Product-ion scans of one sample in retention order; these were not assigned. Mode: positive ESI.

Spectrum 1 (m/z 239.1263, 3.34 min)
large (over 25%): [105.0358 163.0733 223.1327 239.1226]
medium (5 to 25%): [95.0465 95.0879 99.0478 151.1043 205.1271 222.0740]

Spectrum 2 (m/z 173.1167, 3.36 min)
large (over 25%): [137.0929 173.1132]
medium (5 to 25%): [76.0777 83.0874 119.0625 119.0881 150.0142 154.1003 155.0969 167.0540]

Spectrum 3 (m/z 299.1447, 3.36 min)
large (over 25%): [281.1636 283.1602 297.1261 299.1490]
medium (5 to 25%): [166.0682 197.1199 239.2401 257.2468 265.1263 281.1057]

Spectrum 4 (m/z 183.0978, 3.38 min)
large (over 25%): [107.0877 159.9697 183.0955]
medium (5 to 25%): [95.0524 97.0660 116.9827 148.9702 156.1139 165.0940 177.9761]

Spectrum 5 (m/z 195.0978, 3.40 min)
large (over 25%): [195.0957]
medium (5 to 25%): [119.0829 151.0840 158.0926 177.0874]
small (up to 5%): [125.0561 154.9751]

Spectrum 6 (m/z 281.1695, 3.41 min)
large (over 25%): [281.1688]
medium (5 to 25%): [165.0499 165.0925 177.0880 245.2183 247.1239 263.2105 265.1370 265.2518 279.1215]

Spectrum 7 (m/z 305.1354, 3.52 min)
large (over 25%): [305.1364]
medium (5 to 25%): [95.0900 145.0854 196.9598 209.0474 233.1292 244.1159 251.1517 267.1827]
small (up to 5%): [142.0799]

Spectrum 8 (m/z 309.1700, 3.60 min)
large (over 25%): [131.0446 307.1588 307.1761 309.1660]
medium (5 to 25%): [107.0489 173.0934 177.1269 291.1559 291.1926 293.2083]

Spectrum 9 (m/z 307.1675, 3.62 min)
large (over 25%): [131.0491 135.0784 164.0663 173.0983 187.0966 246.1860 273.1817 289.1724 291.1945 305.1379]

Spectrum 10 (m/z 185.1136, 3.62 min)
large (over 25%): [185.1159]
medium (5 to 25%): [93.0658 95.0826 127.9716 145.1079 151.0887 161.0987 163.1124 167.1010 181.1258]

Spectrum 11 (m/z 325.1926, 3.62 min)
large (over 25%): [177.0953 189.1209 218.0930 249.1334 291.1303 306.1764 307.1685 323.1087 323.1605 325.1949]

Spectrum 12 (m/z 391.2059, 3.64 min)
large (over 25%): [195.1090 199.0955 213.1016 217.0850 231.1260 237.1070 245.1438 355.2069 373.1831 389.1806]

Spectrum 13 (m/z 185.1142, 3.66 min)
large (over 25%): [116.0859 139.1120 145.1042 148.9899 161.9782 163.1162 167.1122 169.0798 181.0801 181.1218]

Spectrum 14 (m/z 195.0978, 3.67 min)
large (over 25%): [137.0889 167.1082 173.9860 176.0823 195.0941]
medium (5 to 25%): [107.0515 140.9557 166.1228 168.1352 178.1164]

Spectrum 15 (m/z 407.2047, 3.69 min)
large (over 25%): [405.1823 407.2027]
medium (5 to 25%): [167.0641 237.1500 249.1061 249.1559 251.0689 251.1239 301.0986 405.2236]

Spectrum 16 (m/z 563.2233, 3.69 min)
large (over 25%): [337.1035]
medium (5 to 25%): [249.1048 338.1050 365.1348]
small (up to 5%): [249.1518 335.1771]

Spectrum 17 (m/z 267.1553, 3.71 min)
large (over 25%): [81.0661 85.0630 162.0557 174.0697 191.0763 191.1760 233.1555 235.1180 237.1546 249.1472]

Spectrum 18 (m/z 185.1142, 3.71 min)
large (over 25%): [163.1134 185.1137]
medium (5 to 25%): [101.0621 137.1010 149.0913 163.0883 163.9621 169.0713 169.1175 181.1298]

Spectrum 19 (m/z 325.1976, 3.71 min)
large (over 25%): [95.0857 323.1478 323.1898 325.1960]
medium (5 to 25%): [85.0598 121.0840 137.0998 144.0997 289.1478 306.1564]

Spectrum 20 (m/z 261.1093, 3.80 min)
large (over 25%): [95.0448 105.0332 109.0967 161.0514 165.0506 179.0003 190.8036 225.1473 242.1555 243.1794]

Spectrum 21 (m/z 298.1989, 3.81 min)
large (over 25%): [298.1972]
medium (5 to 25%): [81.0730 105.0312 131.0868 172.1317 215.0148 257.2248 261.1944 263.1652 280.0853]

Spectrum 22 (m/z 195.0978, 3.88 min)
large (over 25%): [195.0967]
medium (5 to 25%): [93.0684 125.0454 133.1058 136.1219 149.0935 159.1192 177.0883]

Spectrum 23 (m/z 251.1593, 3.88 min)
large (over 25%): [251.1600]
medium (5 to 25%): [163.1046 169.0132 191.1059 210.0170 229.1100 233.1078 233.1430]
small (up to 5%): [192.0216 214.1759]

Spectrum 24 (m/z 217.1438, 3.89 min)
large (over 25%): [97.0682 105.0299 111.0550 135.0797 163.1201 171.1140 181.1191 195.0606 199.1317 208.0303]

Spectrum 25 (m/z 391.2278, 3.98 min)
large (over 25%): [195.0933 217.1448 233.0778 277.0952 355.2231 373.1834 373.2236 389.1905 389.2263 389.3237]

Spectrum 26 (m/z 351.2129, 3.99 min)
large (over 25%): [349.2022 351.2120]
medium (5 to 25%): [107.0805 151.0968 165.0988 185.0889 189.0965 217.1373 291.1726 320.1171]

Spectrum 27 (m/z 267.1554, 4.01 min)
large (over 25%): [267.1555]
medium (5 to 25%): [155.1066 176.9853 231.0896 249.1506 251.1620 251.2063 265.1214]
small (up to 5%): [186.2004 245.0416]

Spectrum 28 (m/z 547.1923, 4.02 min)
large (over 25%): [337.1051 338.1028]
medium (5 to 25%): [233.0811 261.0995 263.1212 307.1447 307.1913 309.1603 309.2056 545.2736]

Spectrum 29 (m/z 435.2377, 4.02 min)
large (over 25%): [261.1117 433.1376 433.1710 433.2179 433.2505]
medium (5 to 25%): [255.1307 261.0739 304.0845 310.1201 319.1481]

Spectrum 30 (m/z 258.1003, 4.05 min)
large (over 25%): [105.0318 163.0707 164.0757 197.0082 215.0078 240.1205]
medium (5 to 25%): [106.0355 157.0531 160.9910 215.0303]

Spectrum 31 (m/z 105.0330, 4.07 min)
large (over 25%): [105.0314]
medium (5 to 25%): [105.0053 105.0725]

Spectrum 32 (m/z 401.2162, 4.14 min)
large (over 25%): [163.0731 175.0750 184.1074 195.1019 245.1306 285.0676 294.1812 399.1381 399.2321 399.3064]

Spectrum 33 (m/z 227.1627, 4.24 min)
large (over 25%): [95.0876 127.1117 149.0571 149.1306 167.1365 190.1674 191.1382 209.1512 210.1532 227.1598]

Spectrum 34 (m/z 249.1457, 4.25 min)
large (over 25%): [249.1429]
medium (5 to 25%): [113.0615 143.1081 157.0596 173.0926 180.1241 189.1009 209.1121 215.0212 231.1452]

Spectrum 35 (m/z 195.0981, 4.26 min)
large (over 25%): [195.0976]
medium (5 to 25%): [177.1203 179.1366]

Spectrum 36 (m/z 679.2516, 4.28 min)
large (over 25%): [337.1029 365.1341]
medium (5 to 25%): [338.1072 366.1283 367.1731 471.1947]
small (up to 5%): [245.0685 677.3821]

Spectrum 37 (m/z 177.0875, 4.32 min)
large (over 25%): [177.0836]
medium (5 to 25%): [121.0656]

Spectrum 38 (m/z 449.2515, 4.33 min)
large (over 25%): [171.0966 227.1290 245.1393 415.2334 416.2287 447.2529 449.2576]
medium (5 to 25%): [189.1027 397.2320 447.2108]

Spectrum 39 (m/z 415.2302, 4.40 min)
large (over 25%): [189.1043 225.1227 245.1348 247.0855 303.1959 328.2384 381.2359 399.1940 413.2172 415.2299]

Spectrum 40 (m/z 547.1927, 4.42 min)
large (over 25%): [337.1029]
medium (5 to 25%): [233.0781 335.1876 338.1072]
small (up to 5%): [261.1011 307.1500]

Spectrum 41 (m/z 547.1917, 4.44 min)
large (over 25%): [337.1035]
medium (5 to 25%): [233.0800 335.1684 337.0537 338.1137]
small (up to 5%): [261.1147 338.0463]

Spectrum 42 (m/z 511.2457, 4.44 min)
large (over 25%): [511.2519]
medium (5 to 25%): [107.0839 267.1151 335.1448 337.1108 351.1482 491.3142 508.3004 509.2211 509.2737]

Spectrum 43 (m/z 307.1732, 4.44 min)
large (over 25%): [142.0716 165.1233 193.1230 215.0208 215.1599 289.0664 289.1846 291.1972 305.1310 305.1731]

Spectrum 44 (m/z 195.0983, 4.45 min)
large (over 25%): [195.1006]
medium (5 to 25%): [107.0249 149.1241 166.1328 193.0762]
small (up to 5%): [118.9026 179.0030]

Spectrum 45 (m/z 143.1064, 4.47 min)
large (over 25%): [143.1036]
medium (5 to 25%): [107.0890 123.1067 125.0618]
small (up to 5%): [125.0858]

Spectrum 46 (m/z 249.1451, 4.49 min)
large (over 25%): [95.0797 249.1440]
medium (5 to 25%): [97.0603 105.0744 143.0838 162.1152 197.0091 205.2000 213.1217 225.0612]

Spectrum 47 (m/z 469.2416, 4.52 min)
large (over 25%): [261.1059 469.2417]
medium (5 to 25%): [233.0714 261.0564 267.1026 267.1403 281.1412 467.2088 467.2374 467.2604]

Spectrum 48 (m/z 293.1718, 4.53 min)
large (over 25%): [275.1442 275.2015 291.1578 293.1692]
medium (5 to 25%): [93.0681 111.0833 149.0550 235.1281 259.1739 275.1716]

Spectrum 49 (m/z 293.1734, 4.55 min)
large (over 25%): [95.0873 135.0860 149.0950 151.1148 183.0974 189.1152 235.1283 275.1951 277.2123 291.1936]

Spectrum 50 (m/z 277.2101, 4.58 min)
large (over 25%): [95.0859 107.0796 145.0691 165.0694 193.1557 228.0073 229.0723 232.1041 245.0795 245.2423]

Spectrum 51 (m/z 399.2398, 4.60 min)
large (over 25%): [149.1001 175.1140 211.1324 233.0802 363.1947 379.2086 383.2202 397.2274 399.2347]
medium (5 to 25%): [167.1518]

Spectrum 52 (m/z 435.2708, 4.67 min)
large (over 25%): [435.2685]
medium (5 to 25%): [97.0935 415.2798 433.1702 433.2183 433.2567]
small (up to 5%): [188.1137 234.0816 299.2126 341.0973]

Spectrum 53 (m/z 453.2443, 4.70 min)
large (over 25%): [189.1074 233.0728 451.2415 451.2677 453.2399]
medium (5 to 25%): [209.0961 245.1103 245.1367 309.1691 451.1989]

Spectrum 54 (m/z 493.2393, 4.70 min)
large (over 25%): [491.2689 491.2931 493.2444]
medium (5 to 25%): [139.1010 213.1200 233.0779 247.0882 249.1053 305.1053 306.1374]

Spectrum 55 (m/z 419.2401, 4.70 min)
large (over 25%): [419.2389]
medium (5 to 25%): [135.0692 189.1203 227.1254 249.1319 261.0974 361.1726 383.2467 399.2316 417.2278]

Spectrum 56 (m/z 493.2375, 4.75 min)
large (over 25%): [493.2397]
medium (5 to 25%): [249.1118 283.1562 491.2628 491.3044]
small (up to 5%): [219.0617 233.0845 267.1469 473.2533 491.2158]

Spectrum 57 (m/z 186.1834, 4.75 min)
large (over 25%): [93.0564 93.0732 168.1482 169.0516]
medium (5 to 25%): [151.1592]

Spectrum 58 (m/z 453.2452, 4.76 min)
large (over 25%): [453.2446]
medium (5 to 25%): [227.1253 451.1871 451.2284 451.2649]
small (up to 5%): [233.0826 251.1332 265.1285 413.1834 437.2350]

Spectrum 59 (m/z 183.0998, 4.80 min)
large (over 25%): [183.0966]
medium (5 to 25%): [113.9510 137.1029 141.9535 159.9140 159.9840 165.0980]

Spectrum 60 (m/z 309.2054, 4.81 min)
large (over 25%): [109.1047 123.0787 191.0711 255.1079 263.2027 289.1678 291.1743 293.2099 307.1574 307.1929]

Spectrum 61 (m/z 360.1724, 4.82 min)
large (over 25%): [163.0724]
medium (5 to 25%): [149.1269 160.0875 163.0358 171.1068 189.0921 192.1100 209.1161 302.1393 341.1848]

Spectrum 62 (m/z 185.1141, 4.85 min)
large (over 25%): [97.1034 107.0884 129.0511 160.9815 163.1295 167.0614 167.1052 181.1178]

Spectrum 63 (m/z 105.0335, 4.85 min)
large (over 25%): [104.9549 105.0053 105.0320]
medium (5 to 25%): [105.0714]

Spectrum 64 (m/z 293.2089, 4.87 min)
large (over 25%): [275.1967 276.2104 277.2164 291.1957 293.2061]
medium (5 to 25%): [107.0508 121.0552 147.1153 177.1362 291.1673]

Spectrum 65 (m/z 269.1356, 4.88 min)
large (over 25%): [267.1538 269.1321]
medium (5 to 25%): [95.0860 101.0570 109.0939 167.1421 209.1025 229.2202 249.1448 267.1337]

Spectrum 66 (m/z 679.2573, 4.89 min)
large (over 25%): [337.1030 365.1339]
medium (5 to 25%): [338.1100 366.1388]
small (up to 5%): [367.2019]

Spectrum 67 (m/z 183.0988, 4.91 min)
large (over 25%): [183.0998]
medium (5 to 25%): [139.1032 140.9590 159.9588 165.0916]
small (up to 5%): [135.9017]

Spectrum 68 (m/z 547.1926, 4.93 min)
large (over 25%): [233.0751 337.1022]
medium (5 to 25%): [234.0828 338.1044 339.1124 545.3325]
small (up to 5%): [338.0422 545.2491 545.2988 545.3721]

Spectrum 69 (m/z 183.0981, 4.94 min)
large (over 25%): [159.9715 183.0994]
medium (5 to 25%): [113.9614 123.1152 141.9581 155.9793 164.1178 164.1407 165.0866 181.0992]

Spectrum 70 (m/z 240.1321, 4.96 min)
large (over 25%): [105.0340 163.0707 164.0774]
medium (5 to 25%): [95.0904 106.0366 117.0890 118.0944 193.1661 222.1454 235.0930]

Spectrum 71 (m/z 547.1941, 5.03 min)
large (over 25%): [337.1021]
medium (5 to 25%): [227.1266 233.0764 338.1026 387.2397 529.3305 545.3115 545.3461]
small (up to 5%): [359.2386]

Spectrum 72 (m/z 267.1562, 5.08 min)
large (over 25%): [267.1562]
medium (5 to 25%): [223.0936 251.2022]
small (up to 5%): [120.0824 139.0688 159.1187 175.0714 181.0497 243.0615 249.1494]

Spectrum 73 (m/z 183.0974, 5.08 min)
large (over 25%): [183.0990]
medium (5 to 25%): [85.1035 90.9522 95.0884 127.1111 141.9540 159.9623 165.0970]
small (up to 5%): [178.9658]

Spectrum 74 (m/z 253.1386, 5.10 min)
large (over 25%): [120.0937 151.0744 155.1462 165.1315 185.1444 195.1911 222.1086 229.0554 236.1693 236.2045]

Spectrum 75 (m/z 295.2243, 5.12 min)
large (over 25%): [95.0873 119.0864 121.0940 149.1311 163.1112 276.2068 277.1784 277.2083 279.2301 295.2219]

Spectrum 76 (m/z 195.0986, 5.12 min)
large (over 25%): [195.0988]
medium (5 to 25%): [107.0741 137.1308 167.1310 172.9600 175.0397 177.0915 177.1243 189.1791]

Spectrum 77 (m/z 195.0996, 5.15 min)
large (over 25%): [195.0970]
medium (5 to 25%): [165.0422 176.1545]

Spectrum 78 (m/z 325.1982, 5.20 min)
large (over 25%): [93.0689 95.0663 195.0974 205.1943 263.0481 289.1722 309.1999 323.1871 323.2151 325.2000]

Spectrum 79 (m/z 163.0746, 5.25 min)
large (over 25%): [105.0338 163.0779]
medium (5 to 25%): [101.0938 105.0075 107.0738]

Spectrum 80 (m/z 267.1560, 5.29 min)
large (over 25%): [267.1541]
medium (5 to 25%): [95.0826 123.0809 167.1071 207.1259 245.0568 249.1872 249.2288 251.2020 265.1750]

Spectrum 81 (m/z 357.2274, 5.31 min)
large (over 25%): [179.0732 357.2315]
medium (5 to 25%): [163.0733 203.1120 319.1944 342.1950 355.2218 355.2444 355.2757 355.3086]

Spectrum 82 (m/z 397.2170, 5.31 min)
large (over 25%): [397.2146]
medium (5 to 25%): [183.1348 209.1127 239.1682 381.2326 395.2061 395.2617]
small (up to 5%): [197.0775 315.2534 353.1662]

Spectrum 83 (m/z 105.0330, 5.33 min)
large (over 25%): [105.0337]
small (up to 5%): [90.6580]

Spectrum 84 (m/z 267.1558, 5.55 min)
large (over 25%): [267.1528]
medium (5 to 25%): [93.0670 147.1208 153.1261 157.1024 205.0421 247.0615 249.1439 251.2066 265.1840]

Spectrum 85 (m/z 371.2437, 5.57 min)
large (over 25%): [371.2464]
medium (5 to 25%): [125.0948 127.1087 149.0629 171.1040 189.1153 207.1460 351.2558 369.2728 369.3109]

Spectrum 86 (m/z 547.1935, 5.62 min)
large (over 25%): [337.1046]
medium (5 to 25%): [233.0796 338.1058 545.3503]

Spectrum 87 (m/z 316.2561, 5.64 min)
large (over 25%): [149.0581 279.2291]
medium (5 to 25%): [105.0341 141.1285 150.0620 280.2327 297.2459]
small (up to 5%): [173.1176 175.0968 261.2186]

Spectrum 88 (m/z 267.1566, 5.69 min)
large (over 25%): [267.1553]
medium (5 to 25%): [95.0837 141.0920 155.1022 223.1913 249.1273 249.1733 249.2198 250.1501 251.1929]

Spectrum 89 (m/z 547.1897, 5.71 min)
large (over 25%): [337.1035]
medium (5 to 25%): [233.0763 255.2257 338.1084 545.2725 545.3430]
small (up to 5%): [261.1096 544.3262]

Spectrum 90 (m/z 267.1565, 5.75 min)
large (over 25%): [99.0525 133.1057 155.0824 211.1030 228.2700 239.0421 245.0496 249.1362 250.1507 251.1909]

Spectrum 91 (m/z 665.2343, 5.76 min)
large (over 25%): [337.1039 351.1186 352.1219]
medium (5 to 25%): [338.1046 365.1298 663.3667 663.4165]
small (up to 5%): [663.4581]

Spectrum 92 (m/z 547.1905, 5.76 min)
large (over 25%): [337.1029]
medium (5 to 25%): [233.0759 338.1082 545.3160 545.3469]
small (up to 5%): [338.0634]

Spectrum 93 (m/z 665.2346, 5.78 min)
large (over 25%): [337.1045 351.1219]
medium (5 to 25%): [338.0788 338.1113 352.1277 365.1010 365.1394 663.3550 663.4053 663.4406]

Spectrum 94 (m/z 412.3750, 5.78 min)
large (over 25%): [105.0384 130.1216 189.1155 193.1344 219.0338 269.1379 277.2141 295.2204 389.1812 397.2340]

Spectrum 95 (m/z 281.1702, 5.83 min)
large (over 25%): [279.2321 281.1693]
medium (5 to 25%): [95.0851 97.1013 178.1337 219.2114 245.2297 263.2468 264.1917 265.2541]

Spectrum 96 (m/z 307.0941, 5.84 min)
large (over 25%): [307.0902]
medium (5 to 25%): [91.0400 105.0338 152.1542 163.0738 175.1426 263.1923 290.2110 291.1972 305.3068]

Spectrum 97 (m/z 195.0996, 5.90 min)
large (over 25%): [195.0970]
medium (5 to 25%): [135.1211 139.0622 159.1151 177.0585]

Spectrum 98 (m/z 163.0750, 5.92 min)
large (over 25%): [163.0730]
medium (5 to 25%): [105.0374]
small (up to 5%): [105.0588 146.0143]

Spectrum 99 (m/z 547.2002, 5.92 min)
large (over 25%): [337.1054]
medium (5 to 25%): [233.0777 337.0455 338.1112 339.1072 419.2520 527.3558 545.2949 545.3297 545.3508]

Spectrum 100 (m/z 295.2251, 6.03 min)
large (over 25%): [179.1441 189.1105 277.2165]
medium (5 to 25%): [95.0837 97.0964 99.0796 171.1048 259.2086 293.1881 293.2154]

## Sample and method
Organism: Homo sapiens
MS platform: maXis
Preparation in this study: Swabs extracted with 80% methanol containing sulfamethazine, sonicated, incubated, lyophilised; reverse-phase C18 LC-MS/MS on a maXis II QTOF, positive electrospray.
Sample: clinical group: deceased; treatment: decomposition of donor body outdoors; material: skin swab; method: reverse phase C18, positive ESI, maXis II; extract: 80% methanol
Title: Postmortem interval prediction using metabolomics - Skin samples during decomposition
